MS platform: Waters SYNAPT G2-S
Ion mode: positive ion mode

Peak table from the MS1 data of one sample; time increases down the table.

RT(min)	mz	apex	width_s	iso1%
7.92	475.932	6.9e2	28	-
7.92	674.871	6.6e2	28	-
7.92	140.002	6.3e2	48	-
7.92	133.087	6.1e2	68	-
7.92	249.037	5.9e2	28	-
7.92	350.927	5.9e2	32	-
7.92	622.929	3.4e2	32	-
7.92	280.096	3.2e2	53	-
7.92	401.238	3.2e2	36	-
7.92	184.073	2.8e2	53	-
7.98	451.955	1.6e3	28	-
7.98	332.956	1.6e3	40	-
7.98	310.966	1.6e3	45	-
7.98	126.037	1.5e3	17	-
7.98	495.926	1.3e3	36	-
7.98	212.103	1.1e3	17	-
7.98	113.030	1.0e3	21	-
7.98	146.044	1.0e3	17	-
7.98	203.931	9.3e2	36	-
7.98	723.967	8.0e2	24	-
7.98	721.500	7.7e2	36	-
7.98	124.088	5.3e2	41	-
7.98	268.261	5.2e2	61	-
7.98	101.009	4.5e2	89	-
7.98	676.869	4.0e2	28	-
7.98	231.251	3.0e2	56	-
7.98	102.968	2.9e2	32	-
7.98	138.090	2.9e2	28	-
7.98	638.904	2.8e2	28	-
7.98	221.083	2.7e2	36	-
7.98	239.150	2.6e2	73	-
8.06	169.986	1.5e3	40	-
8.06	473.937	1.4e3	33	-
8.06	265.071	1.3e3	17	-
8.06	141.066	1.1e3	28	-
8.06	489.912	1.0e3	32	-
8.06	811.018	9.8e2	40	-
8.06	457.960	9.6e2	25	-
8.06	620.931	7.9e2	28	-
8.06	255.091	6.4e2	64	-
8.06	479.954	6.1e2	28	-
8.06	783.905	5.4e2	36	-
8.06	294.987	4.9e2	28	-
8.06	761.913	4.7e2	28	-
8.06	326.206	3.4e2	28	-
8.06	329.058	3.2e2	32	-
8.06	491.907	3.0e2	25	-
8.06	263.062	2.8e2	45	-
8.06	375.213	2.8e2	36	-
8.12	189.018	1.3e3	32	-
8.12	240.232	1.3e3	53	-
8.12	118.065	1.2e3	17	-
8.12	648.057	1.1e3	15	-
8.12	310.974	1.1e3	28	-
8.12	833.005	1.0e3	24	-
8.12	541.018	1.0e3	20	-
8.12	664.024	8.0e2	17	-
8.12	598.951	7.9e2	28	-
8.12	835.004	7.7e2	28	-
8.12	723.960	6.7e2	32	-
8.12	125.071	6.3e2	20	-
8.12	110.007	5.9e2	40	-
8.12	242.157	5.9e2	64	-
8.12	828.994	5.5e2	20	-
8.12	576.976	5.4e2	35	-
8.12	688.005	5.3e2	24	-
8.12	271.201	5.2e2	36	-
8.12	457.955	4.9e2	33	-
8.12	207.031	4.6e2	33	-
8.12	369.248	4.5e2	20	-
8.12	230.158	3.7e2	48	-
8.12	457.967	3.1e2	28	-
8.12	149.060	2.2e2	28	-
8.12	197.129	2.1e2	48	-
8.20	273.017	1.6e3	24	-
8.20	171.149	1.6e3	43	-
8.20	848.982	1.5e3	24	-
8.20	827.000	1.4e3	17	-
8.20	593.329	1.2e3	20	-
8.20	795.057	1.2e3	24	-
8.20	560.994	1.0e3	15	-
8.20	686.005	9.4e2	15	-
8.20	701.985	8.4e2	24	-
8.20	294.999	7.9e2	36	-
8.20	308.186	7.8e2	61	-
8.20	763.211	7.7e2	40	-
8.20	707.990	7.7e2	20	-
8.20	147.991	7.4e2	36	-
8.20	346.048	7.0e2	20	-
8.20	751.091	5.9e2	15	-
8.20	525.042	5.7e2	15	-
8.20	125.025	5.5e2	36	-
8.20	420.013	5.0e2	33	-
8.20	323.196	4.8e2	56	-
8.20	429.085	4.7e2	32	-
8.20	322.212	4.5e2	76	-
8.20	142.035	4.2e2	25	-
8.20	108.997	4.1e2	24	-
8.20	820.012	3.9e2	15	-
8.20	282.047	3.5e2	45	-
8.20	220.117	3.3e2	33	-
8.20	236.148	3.2e2	28	-
8.20	327.078	2.4e2	45	-
8.20	225.145	2.3e2	33	-
8.26	188.176	1.5e3	48	-
8.26	194.117	1.2e3	48	-
8.26	139.051	1.1e3	12	-
8.26	200.127	9.8e2	25	-
8.26	224.128	9.5e2	48	-
8.26	121.040	8.5e2	16	-
8.26	276.144	7.6e2	20	-
8.26	282.051	7.4e2	45	-
8.26	168.066	6.5e2	16	-
8.26	561.002	6.3e2	24	-
8.26	268.265	6.2e2	23	-
8.26	763.221	6.1e2	36	-
8.26	326.948	6.1e2	15	-
8.26	150.112	5.8e2	20	-
8.26	833.024	5.6e2	20	-
8.26	104.071	5.1e2	24	-
8.26	756.505	4.8e2	15	-
8.26	797.049	3.4e2	24	-
8.26	199.179	3.1e2	20	-
8.31	130.087	1.4e3	16	-
8.31	158.997	1.3e3	28	-
8.31	688.193	1.0e3	40	-
8.31	143.019	9.9e2	23	-
8.31	186.076	8.2e2	16	-
8.31	174.124	8.1e2	15	-
8.31	184.060	7.5e2	15	-
8.31	143.032	6.6e2	28	-
8.31	429.089	6.6e2	56	-
8.31	166.109	6.1e2	33	-
8.31	266.998	5.5e2	84	-
8.31	227.183	4.2e2	45	-
8.31	837.221	4.1e2	52	-
8.31	296.295	3.4e2	53	-
8.31	223.990	3.3e2	15	-
8.31	328.209	3.2e2	36	-
8.31	417.035	3.0e2	28	-
8.39	219.017	1.0e3	16	-
8.39	187.108	9.3e2	16	-
8.39	279.038	8.9e2	28	-
8.39	283.048	4.1e2	60	-
8.39	191.055	3.8e2	101	-
8.45	162.076	1.1e3	20	-
8.45	144.065	1.1e3	20	-
8.45	127.039	8.7e2	21	-
8.45	187.079	8.4e2	16	-
8.45	136.062	6.4e2	25	-
8.53	126.055	3.0e2	20	-
8.59	762.216	1.6e3	80	-
8.59	399.087	1.5e3	16	-
8.59	395.095	4.8e2	13	-
8.59	357.067	3.8e2	61	-
8.59	156.149	2.5e2	28	-
8.66	158.129	1.1e3	15	-
8.66	218.043	6.2e2	36	-
8.66	134.082	4.3e2	16	-
8.66	252.170	3.8e2	28	-
8.72	321.131	1.5e3	53	-
8.72	117.055	9.0e2	24	-
8.72	156.042	5.7e2	32	-
8.72	497.232	5.3e2	40	-
8.72	577.368	3.5e2	52	-
8.78	201.116	1.4e3	12	-
8.78	256.894	1.4e3	17	-
8.78	444.685	8.1e2	35	-
8.78	514.697	7.0e2	25	-
8.78	641.587	5.7e2	20	-
8.78	483.217	5.1e2	68	-
8.78	716.610	4.9e2	20	-
8.78	582.596	4.7e2	28	-
8.78	388.719	4.5e2	28	-
8.78	631.114	3.8e2	40	-
8.78	676.585	3.3e2	28	-
8.78	452.755	3.2e2	20	-
8.86	652.613	1.7e3	28	-
8.86	754.566	1.6e3	20	-
8.86	552.668	1.4e3	28	-
8.86	550.635	1.4e3	25	-
8.86	730.521	1.3e3	20	-
8.86	608.639	1.2e3	17	-
8.86	330.818	1.1e3	20	-
8.86	409.182	1.1e3	45	-
8.86	414.760	1.1e3	24	-
8.86	594.609	1.0e3	20	-
8.86	792.523	1.0e3	20	29
8.86	828.490	1.0e3	25	-
8.86	691.566	1.0e3	21	-
8.86	456.693	9.9e2	25	-
8.86	672.585	9.7e2	17	42
8.86	648.571	9.3e2	25	-
8.86	372.828	8.7e2	25	-
8.86	610.598	8.2e2	21	-
8.86	470.728	7.8e2	28	-
8.86	666.538	7.7e2	28	-
8.86	786.489	6.8e2	25	-
8.86	714.612	6.7e2	25	-
8.86	446.683	6.3e2	32	-
